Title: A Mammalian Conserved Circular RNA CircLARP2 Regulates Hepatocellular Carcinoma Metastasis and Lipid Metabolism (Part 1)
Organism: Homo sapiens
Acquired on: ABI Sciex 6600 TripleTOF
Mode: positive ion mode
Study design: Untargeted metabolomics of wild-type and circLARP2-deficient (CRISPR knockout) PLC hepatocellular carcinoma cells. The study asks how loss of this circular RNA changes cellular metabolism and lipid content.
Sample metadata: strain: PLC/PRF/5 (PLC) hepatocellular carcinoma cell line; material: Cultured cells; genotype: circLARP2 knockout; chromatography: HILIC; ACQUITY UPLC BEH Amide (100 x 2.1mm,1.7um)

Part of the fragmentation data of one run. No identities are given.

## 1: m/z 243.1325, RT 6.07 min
m/z: 122.067; 123.081; 198.116; 84.038; 86.097; 156.056
RelativeIntensity: 100; 100; 100; 50; 50; 50

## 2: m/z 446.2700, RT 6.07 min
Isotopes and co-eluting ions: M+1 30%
m/z: 164.031; 446.273; 225.171; 305.068; 429.245; 119.997; 120.008; 253.158; 327.094; 375.218; 375.245; 429.224; 62.982; 70.063; 140.081; 157.099; 211.140; 211.155; 327.053; 342.024; 358.199; 358.215; 375.267; 428.267
RelativeIntensity: 100; 81; 22; 22; 22; 15; 15; 15; 15; 15; 15; 15; 7; 7; 7; 7; 7; 7; 7; 7; 7; 7; 7; 7

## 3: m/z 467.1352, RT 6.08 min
m/z: 467.131; 164.029; 280.081; 287.057; 287.073; 304.146; 325.992; 335.097; 348.064
RelativeIntensity: 100; 23; 8; 8; 8; 8; 8; 8; 8

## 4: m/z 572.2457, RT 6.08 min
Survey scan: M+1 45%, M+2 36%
m/z: 340.192; 164.027; 453.187; 453.267; 554.227; 570.508
RelativeIntensity: 100; 50; 50; 50; 50; 50

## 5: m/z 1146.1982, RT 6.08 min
m/z: 1146.196; 241.972; 1116.175
RelativeIntensity: 100; 11; 11

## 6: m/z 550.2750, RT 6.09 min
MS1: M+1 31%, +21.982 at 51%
m/z: 200.137; 228.135; 120.005; 126.052; 164.029; 204.079; 221.085; 330.154; 336.001; 347.189; 351.059; 369.129; 468.115; 550.267; 120.085; 168.060; 191.043; 210.019; 233.144; 295.112; 295.131; 305.075; 327.044; 336.022; 347.213; 380.019; 380.068; 402.018; 409.064; 417.994; 431.230; 461.952; 478.073; 532.235; 533.104
RelativeIntensity: 100; 100; 40; 40; 40; 40; 40; 40; 40; 40; 40; 40; 40; 40; 20; 20; 20; 20; 20; 20; 20; 20; 20; 20; 20; 20; 20; 20; 20; 20; 20; 20; 20; 20; 20

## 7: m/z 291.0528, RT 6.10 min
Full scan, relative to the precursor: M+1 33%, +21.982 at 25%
m/z: 146.116; 164.027; 150.013; 120.002; 87.041; 62.980; 144.919; 60.081; 128.951
RelativeIntensity: 100; 39; 17; 16; 12; 10; 10; 7; 5

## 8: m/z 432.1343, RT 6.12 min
m/z: 164.027; 150.014; 432.132; 291.053; 89.063; 120.002; 305.063; 62.978; 133.083; 269.014; 305.053; 313.074
RelativeIntensity: 100; 42; 18; 14; 9; 9; 9; 5; 5; 5; 5; 5

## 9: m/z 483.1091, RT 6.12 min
m/z: 483.113; 158.018; 86.093; 164.027; 283.177; 465.125
RelativeIntensity: 100; 9; 4; 4; 4; 4

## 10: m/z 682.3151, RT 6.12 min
m/z: 682.315; 164.024; 357.197; 373.174; 449.172; 541.115; 577.261
RelativeIntensity: 100; 7; 7; 7; 7; 7; 7

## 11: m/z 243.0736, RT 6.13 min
m/z: 81.048; 86.100; 122.075; 70.061; 84.043; 94.034; 100.970; 111.060; 111.072; 122.061; 156.058; 178.105; 198.097
RelativeIntensity: 100; 100; 100; 50; 50; 50; 50; 50; 50; 50; 50; 50; 50

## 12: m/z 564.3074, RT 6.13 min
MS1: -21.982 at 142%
m/z: 436.199; 436.237; 89.061; 133.084; 164.031; 177.105; 375.033; 436.211; 493.256
RelativeIntensity: 100; 100; 50; 50; 50; 50; 50; 50; 50

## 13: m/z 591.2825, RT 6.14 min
m/z: 591.289; 428.226; 164.025; 249.075; 365.155; 464.141; 472.097; 486.064; 486.107; 494.059
RelativeIntensity: 100; 18; 6; 6; 6; 6; 6; 6; 6; 6

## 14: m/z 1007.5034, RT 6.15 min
m/z: 976.577; 946.633; 977.552; 1004.331
RelativeIntensity: 100; 52; 52; 52

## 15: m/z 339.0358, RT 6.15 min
m/z: 339.146; 339.179
RelativeIntensity: 100; 100

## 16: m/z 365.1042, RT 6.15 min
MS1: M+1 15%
m/z: 365.110; 203.044; 347.095; 185.046; 347.082; 203.990; 275.073; 305.078
RelativeIntensity: 100; 15; 8; 4; 4; 2; 2; 2

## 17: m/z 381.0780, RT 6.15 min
m/z: 182.013; 182.019; 128.952; 171.990; 233.005; 264.073; 276.088; 365.093; 381.077
RelativeIntensity: 100; 100; 50; 50; 50; 50; 50; 50; 50

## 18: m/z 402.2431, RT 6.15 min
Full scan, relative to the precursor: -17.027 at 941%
m/z: 289.151; 289.167; 385.211; 402.241
RelativeIntensity: 100; 100; 100; 100

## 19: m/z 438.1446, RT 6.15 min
m/z: 438.141; 315.032; 323.111; 333.030
RelativeIntensity: 100; 33; 33; 33

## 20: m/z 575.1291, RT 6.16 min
m/z: 241.026; 416.089; 297.097; 176.066; 416.100; 160.035; 176.077; 295.071; 335.092; 335.118; 370.080; 545.226
RelativeIntensity: 100; 100; 60; 40; 40; 20; 20; 20; 20; 20; 20; 20

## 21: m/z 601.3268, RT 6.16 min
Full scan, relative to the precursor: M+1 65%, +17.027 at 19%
m/z: 407.219; 213.118; 323.046; 583.269; 583.297; 310.167; 310.187; 323.074; 407.256; 493.182; 504.278
RelativeIntensity: 100; 75; 50; 50; 50; 25; 25; 25; 25; 25; 25

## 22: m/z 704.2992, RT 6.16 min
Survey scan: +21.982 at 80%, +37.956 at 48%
m/z: 704.308; 704.341; 704.237
RelativeIntensity: 100; 40; 20

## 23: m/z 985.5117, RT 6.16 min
m/z: 985.520; 862.438; 880.471
RelativeIntensity: 100; 20; 20

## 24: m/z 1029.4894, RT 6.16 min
m/z: 985.450; 998.679; 1007.995
RelativeIntensity: 100; 100; 100

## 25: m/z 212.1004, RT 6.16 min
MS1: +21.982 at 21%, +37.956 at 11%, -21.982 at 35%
m/z: 167.079; 68.047; 70.062; 83.066; 89.056
RelativeIntensity: 100; 50; 50; 50; 50

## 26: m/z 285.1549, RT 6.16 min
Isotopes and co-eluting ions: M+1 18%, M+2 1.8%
m/z: 136.084; 153.111
RelativeIntensity: 100; 40

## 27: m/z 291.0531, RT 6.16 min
m/z: 120.006; 164.027; 150.011; 62.980; 119.992; 136.077; 136.087; 144.061; 150.023; 153.113; 164.013
RelativeIntensity: 100; 100; 80; 20; 20; 20; 20; 20; 20; 20; 20

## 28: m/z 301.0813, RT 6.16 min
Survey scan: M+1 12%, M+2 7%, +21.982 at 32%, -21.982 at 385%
m/z: 70.063; 152.035; 169.111; 172.042; 256.058; 98.055; 136.077; 151.092; 152.017; 152.047; 170.049; 181.091; 265.044; 283.063; 283.082
RelativeIntensity: 100; 75; 75; 50; 50; 25; 25; 25; 25; 25; 25; 25; 25; 25; 25

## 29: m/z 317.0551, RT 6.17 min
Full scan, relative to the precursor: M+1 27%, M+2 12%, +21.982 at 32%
m/z: 84.077; 104.107; 129.104; 271.049
RelativeIntensity: 100; 50; 50; 50

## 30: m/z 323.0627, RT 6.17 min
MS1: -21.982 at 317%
m/z: 194.030; 174.017; 194.010; 278.031; 81.035; 84.078; 126.096; 142.078; 174.994; 262.044; 287.033; 287.054
RelativeIntensity: 100; 60; 60; 60; 20; 20; 20; 20; 20; 20; 20; 20

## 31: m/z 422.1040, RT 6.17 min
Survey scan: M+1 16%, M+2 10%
m/z: 422.098; 281.098; 406.134; 404.095; 406.120; 104.101; 221.016; 226.068; 300.013; 351.154; 404.066; 404.114; 406.159
RelativeIntensity: 100; 8; 8; 5; 5; 3; 3; 3; 3; 3; 3; 3; 3

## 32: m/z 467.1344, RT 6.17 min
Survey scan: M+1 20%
m/z: 467.131; 287.078; 449.130; 335.092; 280.088; 221.016; 203.054; 449.112; 104.110; 449.145; 155.028; 317.088; 326.040
RelativeIntensity: 100; 5; 4; 4; 4; 3; 2; 2; 2; 2; 1; 1; 1

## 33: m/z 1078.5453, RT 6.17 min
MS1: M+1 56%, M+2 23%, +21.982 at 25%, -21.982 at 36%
m/z: 1078.541; 467.143; 1075.165; 467.116; 467.161; 1075.124; 1075.225
RelativeIntensity: 100; 2; 1; 1; 1; 1; 1

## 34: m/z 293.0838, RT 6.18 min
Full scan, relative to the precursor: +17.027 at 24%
m/z: 209.108
RelativeIntensity: 100

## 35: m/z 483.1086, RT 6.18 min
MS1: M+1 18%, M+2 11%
m/z: 483.113; 296.064; 280.090; 70.067; 104.110; 221.018; 296.088; 104.122; 177.030; 236.979; 268.135; 481.588
RelativeIntensity: 100; 18; 14; 9; 9; 9; 9; 5; 5; 5; 5; 5

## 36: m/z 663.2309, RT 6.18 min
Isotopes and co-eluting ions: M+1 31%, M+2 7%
m/z: 280.092; 104.109; 221.024
RelativeIntensity: 100; 5; 5

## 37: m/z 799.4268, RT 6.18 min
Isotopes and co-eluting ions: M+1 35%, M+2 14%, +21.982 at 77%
m/z: 799.417; 524.293; 623.357; 524.264; 354.168; 354.197; 453.237; 453.255; 453.276; 710.373; 781.418; 104.104; 280.095; 326.183; 595.335; 611.301; 623.417; 710.433; 781.375; 796.912; 796.948; 796.983
RelativeIntensity: 100; 8; 7; 5; 3; 3; 3; 3; 3; 3; 3; 2; 2; 2; 2; 2; 2; 2; 2; 2; 2; 2

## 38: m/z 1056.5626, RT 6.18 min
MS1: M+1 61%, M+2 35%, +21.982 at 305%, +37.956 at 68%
m/z: 258.104; 880.479; 880.516; 799.425; 862.500; 611.333; 710.407; 862.467; 1053.290; 1053.354
RelativeIntensity: 100; 100; 100; 67; 67; 33; 33; 33; 33; 33

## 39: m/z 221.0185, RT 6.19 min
m/z: 109.101
RelativeIntensity: 100

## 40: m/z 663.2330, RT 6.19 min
m/z: 280.090; 221.020; 296.063; 221.005; 508.122
RelativeIntensity: 100; 6; 6; 4; 4
